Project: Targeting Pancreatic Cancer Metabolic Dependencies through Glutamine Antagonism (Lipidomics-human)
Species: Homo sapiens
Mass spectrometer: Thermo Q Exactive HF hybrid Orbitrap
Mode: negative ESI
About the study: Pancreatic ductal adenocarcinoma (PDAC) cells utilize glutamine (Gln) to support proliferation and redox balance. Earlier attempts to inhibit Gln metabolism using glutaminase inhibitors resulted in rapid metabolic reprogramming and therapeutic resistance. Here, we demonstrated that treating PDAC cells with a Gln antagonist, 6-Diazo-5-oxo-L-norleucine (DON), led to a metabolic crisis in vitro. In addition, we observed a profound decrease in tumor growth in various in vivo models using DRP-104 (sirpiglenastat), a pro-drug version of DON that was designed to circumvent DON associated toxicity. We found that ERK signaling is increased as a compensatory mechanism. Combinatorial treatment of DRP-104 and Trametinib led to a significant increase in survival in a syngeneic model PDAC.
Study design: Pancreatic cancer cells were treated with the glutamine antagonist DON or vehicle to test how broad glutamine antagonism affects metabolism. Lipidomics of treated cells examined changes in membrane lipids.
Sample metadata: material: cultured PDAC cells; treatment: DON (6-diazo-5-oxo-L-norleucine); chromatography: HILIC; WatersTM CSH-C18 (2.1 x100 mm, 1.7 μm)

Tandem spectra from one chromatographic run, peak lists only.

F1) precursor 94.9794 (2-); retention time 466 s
# very strong
76.9689
# strong
94.9794
# weak
77.7245	77.7345	77.7578

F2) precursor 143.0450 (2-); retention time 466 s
# very strong
77.7574	115.0498	121.4519	121.5005
# strong
77.7223	77.7329	77.7379	77.7707	87.0549	121.4320	121.4630	121.4734	121.4837	121.5259

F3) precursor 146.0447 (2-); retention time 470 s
# very strong
74.0236
# strong
77.7586	84.0441	98.0235	121.4511	121.4952
# medium
77.7207	77.7306	77.7361	77.7616	116.0341	121.4323	121.5105	121.5197

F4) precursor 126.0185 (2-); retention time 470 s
# very strong
82.0287
# medium
77.7363	77.7421	77.7513	77.7551	77.7601	77.7680	121.4578	121.4695	121.4786	121.4883	121.4951	121.5046	121.5200

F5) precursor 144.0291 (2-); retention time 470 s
# very strong
82.0287	121.4990
# strong
77.7222	77.7339	77.7584	77.7666	121.4505	121.4726	121.4834	126.0184
# medium
77.7382	121.4295	121.5169	121.5261

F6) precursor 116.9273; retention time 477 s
# very strong
99.9245	116.9271
# medium
77.7230	77.7310	77.7553	77.7671
# weak
77.7095	77.7184	77.7393	77.7453	77.7515	77.7780

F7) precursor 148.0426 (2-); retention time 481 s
# very strong
77.7225	77.7347	77.7559	121.4499	121.4736	121.5031
# strong
77.7295	77.7652	77.7703	121.4275	121.4360	121.4611	121.4926	121.5206

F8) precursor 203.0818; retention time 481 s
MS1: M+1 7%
# very strong
116.0494	203.0818
# strong
74.0236	87.0553	142.0650	159.0400	159.0919
# medium
72.0076
# weak
53.0190	73.0964	84.0080	89.0548	186.0543

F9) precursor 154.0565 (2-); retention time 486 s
# very strong
77.7354	77.7547	121.4495	121.4985	154.0565
# strong
77.7244	77.7687	105.0493	121.4289	121.4600	121.4714	121.4824	121.5162	121.5254

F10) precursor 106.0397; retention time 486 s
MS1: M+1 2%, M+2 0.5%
# very strong
77.7230	77.7354	77.7572	77.7663
# strong
76.1019	77.6981	77.7109	77.7186	77.7299	106.0399
# medium
60.6047

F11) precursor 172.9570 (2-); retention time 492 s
# very strong
154.9463
# medium
76.9688	121.4529	121.4970	172.9571
# weak
77.7219	77.7314	77.7365	77.7540	77.7665	121.4345	121.4722	121.5217	154.9146

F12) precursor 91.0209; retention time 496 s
# very strong
74.9896
# medium
59.9661	77.7215	77.7346	77.7530	77.7588	91.0210
# weak
75.9609	77.7087	77.7133	77.7264	77.7432	77.7482	77.7688
